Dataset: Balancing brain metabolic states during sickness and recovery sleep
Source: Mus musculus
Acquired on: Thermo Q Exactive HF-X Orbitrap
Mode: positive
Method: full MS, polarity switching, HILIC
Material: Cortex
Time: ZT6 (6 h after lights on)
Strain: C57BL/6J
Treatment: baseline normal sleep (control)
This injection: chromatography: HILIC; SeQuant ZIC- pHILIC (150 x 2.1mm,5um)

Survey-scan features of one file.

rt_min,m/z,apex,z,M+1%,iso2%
14.28,86.0600,1.2e6,-,-,-
14.28,193.9757,2.8e5,-,-,-
14.28,145.1083,2.6e5,-,-,-
14.30,132.1019,2.3e6,-,-,-
14.37,98.9841,1.6e6,-,-,-
14.37,176.9670,8.6e5,-,-,-
14.37,193.9929,3.2e5,-,-,-
14.41,176.9526,7.9e5,-,-,-
14.41,176.9913,4.7e5,-,-,-
14.41,193.9929,4.2e5,-,-,-
14.41,212.0700,3.4e5,-,-,-
14.43,122.0811,2.9e6,-,-,-
14.43,212.0891,5.1e5,-,-,-
14.43,352.9222,5.0e5,-,-,-
14.43,352.8805,3.0e5,-,-,-
14.45,176.9668,9.9e5,-,-,-
14.47,104.0705,4.9e6,-,-,-
14.47,114.0662,2.5e6,-,-,-
14.47,136.0215,1.5e6,-,-,-
14.47,176.9674,7.8e5,-,-,-
14.48,122.0811,2.9e6,-,-,-
14.48,176.9901,7.7e5,-,-,-
14.48,352.9884,2.9e5,-,-,-
14.48,194.0194,2.7e5,-,-,-
14.52,132.1018,2.2e6,-,-,-
14.56,176.9887,4.4e5,-,-,-
14.60,193.9935,3.4e5,-,-,-
14.62,176.9757,7.9e5,-,-,-
14.62,352.9475,4.2e5,-,-,-
14.63,122.0811,3.0e6,-,-,-
14.67,212.0705,3.1e5,-,-,-
14.67,193.9755,2.8e5,-,-,-
14.71,217.9977,5.2e6,-,-,-
14.71,176.9666,8.5e5,-,-,-
14.77,728.8064,8.7e5,-,-,-
14.77,193.9928,3.4e5,-,-,-
14.78,352.9228,5.3e5,-,-,-
14.78,352.8812,2.8e5,-,-,-
14.80,135.1015,2.8e6,-,-,-
14.82,122.0811,2.9e6,-,-,-
14.84,176.9901,7.4e5,-,-,-
14.84,176.9511,5.5e5,-,-,-
14.86,124.0869,1.4e6,-,-,-
14.86,212.1194,3.5e5,-,-,-
14.86,352.9877,3.0e5,-,-,-
14.86,194.0193,2.7e5,-,-,-
14.86,271.9747,2.7e5,-,-,-
14.90,132.1019,2.4e6,-,-,-
14.90,193.9928,3.4e5,-,-,-
14.92,176.9667,1.0e6,-,-,-
14.92,394.8910,8.4e5,-,-,-
14.92,212.0893,5.4e5,-,-,-
14.92,352.9224,5.1e5,-,-,-
14.93,122.0811,2.8e6,-,-,-
14.93,352.9245,5.0e5,-,-,-
14.99,212.1212,2.8e5,-,-,-
15.05,217.9977,5.3e6,-,-,-
15.05,193.9929,3.4e5,-,-,-
15.07,122.0811,2.8e6,-,-,-
15.07,98.9841,1.5e6,-,-,-
15.07,176.9897,6.9e5,-,-,-
15.08,193.9929,3.4e5,-,-,-
15.12,902.7949,2.9e5,-,-,-
15.14,176.9516,7.1e5,-,-,-
15.14,212.0695,3.3e5,-,-,-
15.14,352.8807,3.1e5,-,-,-
15.14,193.9755,2.7e5,-,-,-
15.23,352.9471,3.8e5,-,-,-
15.25,552.8444,2.2e6,-,-,-
15.27,254.9482,5.0e5,-,-,-
15.33,98.9841,1.4e6,-,-,-
15.33,212.1211,2.8e5,-,-,-
15.33,352.9908,2.4e5,-,-,-
15.35,135.1015,3.2e6,-,-,-
15.35,122.0811,3.1e6,-,-,-
15.35,124.0968,2.9e6,-,-,-
15.35,114.0662,2.4e6,-,-,-
15.35,124.0869,1.3e6,-,-,-
15.35,176.9518,7.4e5,-,-,-
15.35,352.8816,2.7e5,-,-,-
15.38,194.0845,4.5e6,-,-,-
15.40,176.9900,6.8e5,-,-,-
15.42,176.9670,9.5e5,-,-,-
15.42,193.9929,3.7e5,-,-,-
15.46,352.9245,4.3e5,-,-,-
15.48,135.1015,2.7e6,-,-,-
15.48,130.0499,2.0e6,-,-,-
15.52,122.0811,3.0e6,-,-,-
15.53,132.1019,2.4e6,-,-,-
15.53,212.0709,3.3e5,-,-,-
15.55,214.9270,5.3e5,-,-,-
15.55,352.8827,3.0e5,-,-,-
15.59,176.9757,9.0e5,1,8,-
15.59,236.9377,3.4e5,-,-,-
15.61,411.9173,4.2e5,-,-,-
15.61,212.1197,3.3e5,-,-,-
15.63,176.9672,6.8e5,-,-,-
15.65,98.9841,1.4e6,-,-,-
15.65,176.9526,6.5e5,-,-,-
15.67,176.9671,8.0e5,-,-,-
15.67,212.0896,4.3e5,-,-,-
15.67,193.9931,3.1e5,-,-,-
15.68,176.9903,6.7e5,-,-,-
15.68,176.9512,4.8e5,-,-,-
15.68,176.9773,4.6e5,-,-,-
15.70,212.0898,4.5e5,-,-,-
15.70,193.9930,3.6e5,-,-,-
15.70,116.0818,2.8e5,-,-,-
15.72,550.8804,4.0e6,1,4,5
15.72,726.8450,1.5e6,1,7,5
15.72,235.9662,6.3e5,-,-,-
15.72,574.8261,5.0e5,-,-,-
15.72,176.9914,5.0e5,-,-,-
15.72,176.9675,4.9e5,-,-,-
15.72,902.8093,4.4e5,-,-,-
15.72,416.8726,2.7e5,-,-,-
15.72,750.7886,2.6e5,-,-,-
15.74,132.1019,2.1e6,-,-,-
15.74,176.9760,6.5e5,-,-,-
15.74,396.8865,2.7e5,-,-,-
15.76,572.8624,3.5e6,1,4,3
15.76,748.8267,1.2e6,-,-,-
15.76,924.7904,4.6e5,-,-,-
15.76,212.0903,4.5e5,-,-,-
15.76,276.9301,2.8e5,-,-,-
15.76,596.8077,2.4e5,-,-,-
15.78,770.8084,1.0e6,-,-,-
15.78,946.7724,4.5e5,-,-,-
15.80,594.8444,2.6e6,-,-,-
15.80,616.8263,2.4e6,-,-,-
15.80,792.7905,8.8e5,-,-,-
15.80,814.7726,7.1e5,-,-,-
15.80,968.7540,2.8e5,-,-,-
15.82,418.8805,4.9e6,-,-,-
15.82,440.8625,4.2e6,-,-,-
15.82,638.8083,2.0e6,-,-,-
15.82,660.7903,1.5e6,-,-,-
15.82,836.7542,6.0e5,-,-,-
15.82,858.7359,5.7e5,-,-,-
15.82,202.9244,3.5e5,-,-,-
15.82,902.6995,3.5e5,-,-,-
15.83,462.8444,3.1e6,-,-,-
15.83,484.8264,1.4e6,-,-,-
15.83,682.7723,1.3e6,-,-,-
15.83,546.8267,9.0e5,-,-,-
15.83,568.8087,5.5e5,-,-,-
15.83,704.7545,4.6e5,-,-,-
15.85,286.8806,4.3e6,-,-,-
15.85,506.8083,7.7e5,-,-,-
15.85,348.8810,7.6e5,-,-,-
15.85,410.8813,6.5e5,-,-,-
15.85,590.7904,6.0e5,-,-,-
15.85,630.8087,4.5e5,-,-,-
15.85,766.7544,4.3e5,-,-,-
15.85,696.7550,4.1e5,-,-,-
15.85,612.7728,3.8e5,-,-,-
15.85,714.7910,3.2e5,-,-,-
15.85,652.7908,3.1e5,-,-,-
15.85,758.7551,2.7e5,-,-,-
15.85,282.9092,2.7e5,-,-,-
15.85,546.8010,2.7e5,-,-,-
15.85,674.7732,2.6e5,-,-,-
15.87,326.8731,2.5e6,-,-,-
15.87,494.8635,6.7e5,-,-,-
15.87,370.8628,5.9e5,-,-,-
15.87,736.7729,2.6e5,-,-,-
15.87,176.9676,2.5e5,-,-,-
15.89,392.8447,2.0e6,-,-,-
15.89,432.8373,1.2e6,-,-,-
15.89,684.8099,5.9e5,-,-,-
15.89,560.8093,5.6e5,-,-,-
15.89,582.7912,5.4e5,-,-,-
15.89,644.7917,5.0e5,-,-,-
15.89,516.8456,4.5e5,-,-,-
15.89,454.8451,4.4e5,-,-,-
15.89,538.8273,4.2e5,-,-,-
15.89,706.7919,3.9e5,-,-,-
15.89,600.8277,3.5e5,-,-,-
15.89,432.8631,3.2e5,-,-,-
15.89,472.8275,3.2e5,-,-,-
15.89,768.7920,3.1e5,-,-,-
15.89,874.7563,2.5e5,-,-,-
15.91,124.0869,1.2e6,-,-,-
15.91,578.8457,5.4e5,-,-,-
15.91,128.9409,4.9e5,-,-,-
15.91,688.7556,4.1e5,-,-,-
15.91,476.8271,3.3e5,-,-,-
15.91,658.8283,3.2e5,-,-,-
15.91,750.7556,2.8e5,-,-,-
15.91,662.8283,2.6e5,-,-,-
15.91,852.7743,2.6e5,-,-,-
15.93,234.0770,2.7e6,-,-,-
15.93,498.8087,5.3e5,-,-,-
15.93,666.7735,5.2e5,-,-,-
15.93,604.7728,4.2e5,-,-,-
15.93,538.8017,4.2e5,-,-,-
15.93,669.8192,2.5e5,-,-,-
15.93,790.7741,2.4e5,-,-,-
15.93,616.8374,2.4e5,-,-,-
15.95,674.8378,5.1e5,-,-,-
15.95,541.8191,3.4e5,-,-,-
15.95,622.8095,3.4e5,-,-,-
15.95,419.8451,3.2e5,-,-,-
15.95,689.8282,3.1e5,-,-,-
15.95,742.8104,3.1e5,-,-,-
15.95,605.8460,2.8e5,-,-,-
15.95,466.8547,2.7e5,-,-,-
15.95,822.7931,2.6e5,-,-,-
15.95,461.8367,2.5e5,-,-,-
15.95,837.7836,2.5e5,-,-,-
15.95,523.8369,2.4e5,-,-,-
15.97,128.9500,9.0e5,-,-,-
15.97,621.8557,6.6e5,-,-,-
15.97,800.8113,5.6e5,-,-,-
15.97,435.8549,4.4e5,-,-,-
15.97,212.0327,4.2e5,-,-,-
15.97,128.9485,4.0e5,-,-,-
15.97,647.8374,3.9e5,-,-,-
15.97,700.8191,3.5e5,-,-,-
15.97,711.8101,3.4e5,-,-,-
15.97,727.8197,3.3e5,-,-,-
15.97,753.8014,3.0e5,-,-,-
15.97,842.8020,2.8e5,-,-,-
15.97,516.8197,2.8e5,-,-,-
15.97,910.7752,2.7e5,-,-,-
15.97,581.8375,2.6e5,-,-,-
15.97,733.7922,2.6e5,-,-,-
15.97,804.7566,2.5e5,-,-,-
15.98,318.8998,2.9e6,-,-,-
15.98,486.8383,2.7e6,1,5,-
15.98,132.1019,2.5e6,-,-,-
15.98,105.0423,2.3e6,-,-,-
15.98,358.9181,1.8e6,-,-,-
15.98,128.9652,1.0e6,-,-,-
15.98,658.7742,1.0e6,-,-,-
15.98,261.9615,8.8e5,-,-,-
15.98,508.8463,6.0e5,-,-,-
15.98,636.7924,6.0e5,-,-,-
15.98,610.8650,6.0e5,-,-,-
15.98,592.8282,5.7e5,-,-,-
15.98,676.8108,4.8e5,-,-,-
15.98,884.7936,4.3e5,-,-,-
15.98,698.7922,4.2e5,-,-,-
15.98,128.9582,4.2e5,-,-,-
15.98,698.7669,4.0e5,-,-,-
15.98,393.8638,4.0e5,-,-,-
15.98,466.8419,3.8e5,-,-,-
15.98,720.7742,3.7e5,-,-,-
15.98,147.9981,3.1e5,-,-,-
15.98,607.8188,2.8e5,-,-,-
15.98,283.9433,2.7e5,-,-,-
15.98,499.8278,2.7e5,-,-,-
15.98,685.8289,2.7e5,-,-,-
15.98,612.8379,2.6e5,-,-,-
15.98,413.8598,2.5e5,-,-,-
16.00,446.8458,4.9e6,1,5,-
16.00,274.9358,3.0e6,-,-,-
16.00,296.9179,2.8e6,-,-,-
16.00,552.8101,2.6e6,1,5,-
16.00,106.9715,2.1e6,-,-,-
16.00,208.9385,1.9e6,-,-,-
16.00,380.9000,1.5e6,-,-,-
16.00,212.9357,1.4e6,-,-,-
16.00,526.8828,1.4e6,1,8,-
16.00,592.8025,1.1e6,-,-,-
16.00,252.9281,1.0e6,-,-,-
16.00,402.8820,9.3e5,-,-,-
16.00,632.8468,8.7e5,-,-,-
16.00,548.8647,8.7e5,-,-,-
16.00,570.8465,7.7e5,-,-,-
16.00,486.8641,7.1e5,-,-,-
16.00,530.8282,6.7e5,-,-,-
16.00,716.8288,6.4e5,-,-,-
16.00,614.8104,5.9e5,-,-,-
16.00,464.8824,5.9e5,-,-,-
16.00,442.9004,5.5e5,-,-,-
16.00,663.8468,4.6e5,-,-,-
16.00,358.8922,4.1e5,-,-,-
16.00,590.8553,3.9e5,-,-,-
16.00,738.8108,3.5e5,-,-,-
16.00,157.0835,3.3e5,-,-,-
16.00,705.8380,3.2e5,-,-,-
16.00,601.8468,3.2e5,-,-,-
16.00,643.8376,3.1e5,-,-,-
16.00,758.8199,2.8e5,-,-,-
16.00,769.8109,2.6e5,-,-,-
16.00,906.7754,2.5e5,-,-,-
16.00,780.8018,2.5e5,-,-,-
16.02,424.8639,1.2e6,-,-,-
16.02,654.8286,7.3e5,-,-,-
16.02,314.9022,3.8e5,-,-,-
16.02,694.8470,3.7e5,-,-,-
16.02,579.8645,3.2e5,-,-,-
16.02,782.7747,3.0e5,-,-,-
16.02,559.8556,2.8e5,-,-,-
16.02,623.8287,2.6e5,-,-,-
16.02,760.7929,2.5e5,-,-,-
16.06,84.9112,6.2e5,-,-,-
16.08,86.9086,2.7e5,-,-,-
16.10,78.9556,4.5e6,-,-,-
16.10,114.0662,2.2e6,-,-,-
16.10,128.9567,5.5e5,-,-,-
16.10,502.8122,5.1e5,-,-,-
16.10,608.7769,3.0e5,-,-,-
16.12,290.8839,2.6e6,-,-,-
16.12,356.8555,1.8e6,-,-,-
16.12,396.8480,1.2e6,-,-,-
16.12,462.8197,1.1e6,-,-,-
16.12,94.9296,9.3e5,-,-,-
16.12,568.7842,5.8e5,-,-,-
16.12,334.8737,5.0e5,-,-,-
16.12,290.9097,3.7e5,-,-,-
16.12,448.8114,3.2e5,-,-,-
16.12,224.9123,3.0e5,-,-,-
16.12,396.8740,2.8e5,-,-,-
16.13,184.9200,4.1e6,-,-,-
16.13,250.8915,3.7e6,-,-,-
16.13,280.8727,1.7e6,-,-,-
16.13,302.8546,8.9e5,-,-,-
16.13,342.8471,7.0e5,-,-,-
16.13,478.7939,6.3e5,-,-,-
16.13,412.8219,6.2e5,-,-,-
16.13,408.8186,5.0e5,-,-,-
16.13,518.7863,3.8e5,-,-,-
16.13,312.8917,3.7e5,-,-,-
16.13,228.9097,2.9e5,-,-,-
16.13,426.8555,2.4e5,-,-,-
16.15,266.8655,2.3e6,-,-,-
16.15,258.8909,2.2e6,-,-,-
16.15,306.8579,1.5e6,-,-,-
16.15,372.8296,1.0e6,-,-,-
16.15,318.8286,6.9e5,-,-,-
16.15,428.7962,5.1e5,-,-,-
16.15,494.7679,4.6e5,-,-,-
16.15,358.8210,4.4e5,-,-,-
16.15,328.8656,3.8e5,-,-,-
16.15,350.8477,3.5e5,-,-,-
16.15,268.8636,3.2e5,-,-,-
16.15,308.8562,2.6e5,-,-,-
16.17,236.9090,3.8e6,-,-,-
16.17,200.8939,3.0e6,-,-,-
16.17,322.8318,1.2e6,-,-,-
16.17,296.8467,1.2e6,-,-,-
16.17,122.9455,7.7e5,-,-,-
16.17,388.8036,7.5e5,-,-,-
16.17,80.9538,6.1e5,-,-,-
16.17,444.7699,3.8e5,-,-,-
16.17,510.7416,3.8e5,-,-,-
16.17,374.7948,3.5e5,-,-,-
16.17,202.8920,3.4e5,-,-,-
16.17,306.8837,3.4e5,-,-,-
16.17,440.7665,2.9e5,-,-,-
16.17,366.8216,2.9e5,-,-,-
16.19,282.8393,2.4e6,-,-,-
16.19,274.8647,1.9e6,-,-,-
16.19,404.7775,7.1e5,-,-,-
16.19,334.8024,6.8e5,-,-,-
16.19,284.8373,4.6e5,-,-,-
16.19,390.7687,3.1e5,-,-,-
16.19,344.8398,2.9e5,-,-,-
16.19,460.7437,2.9e5,-,-,-
16.21,96.9277,5.1e6,-,-,-
16.21,312.8205,1.2e6,-,-,-
16.21,338.8057,9.3e5,-,-,-
16.21,420.7513,7.0e5,-,-,-
16.21,350.7763,6.2e5,-,-,-
16.21,218.8659,5.5e5,-,-,-
16.21,276.8628,3.0e5,-,-,-
16.21,382.7956,2.9e5,-,-,-
16.21,606.7522,2.7e5,-,-,-
16.21,472.7148,2.6e5,-,-,-
16.21,558.6634,2.6e5,-,-,-
16.21,422.7493,2.5e5,-,-,-
16.23,216.8678,2.9e6,-,-,-
16.23,298.8133,2.7e6,-,-,-
16.23,354.7795,9.6e5,-,-,-
16.23,300.8114,7.1e5,-,-,-
16.23,322.8577,5.8e5,-,-,-
16.23,360.8134,4.4e5,-,-,-
16.23,356.7777,4.2e5,-,-,-
16.23,406.7428,3.8e5,-,-,-
16.23,398.7694,3.7e5,-,-,-
16.23,260.8574,3.4e5,-,-,-
16.23,474.7771,2.7e5,-,-,-
16.23,422.8139,2.6e5,-,-,-
16.25,436.7252,8.0e5,-,-,-
16.25,622.7262,3.5e5,-,-,-
16.25,94.9367,3.3e5,-,-,-
16.25,438.7233,3.2e5,-,-,-
16.25,492.6917,2.7e5,-,-,-
16.25,460.7696,2.5e5,-,-,-
16.27,79.9897,4.4e6,-,-,-
16.28,138.9195,5.3e6,-,-,-
16.28,232.8417,2.5e6,-,-,-
16.28,276.8314,1.2e6,-,-,-
16.28,238.8756,8.4e5,-,-,-
16.28,180.8715,7.7e5,-,-,-
16.28,340.8298,6.7e5,-,-,-
16.28,140.9175,6.6e5,-,-,-
16.28,198.9228,4.6e5,-,-,-
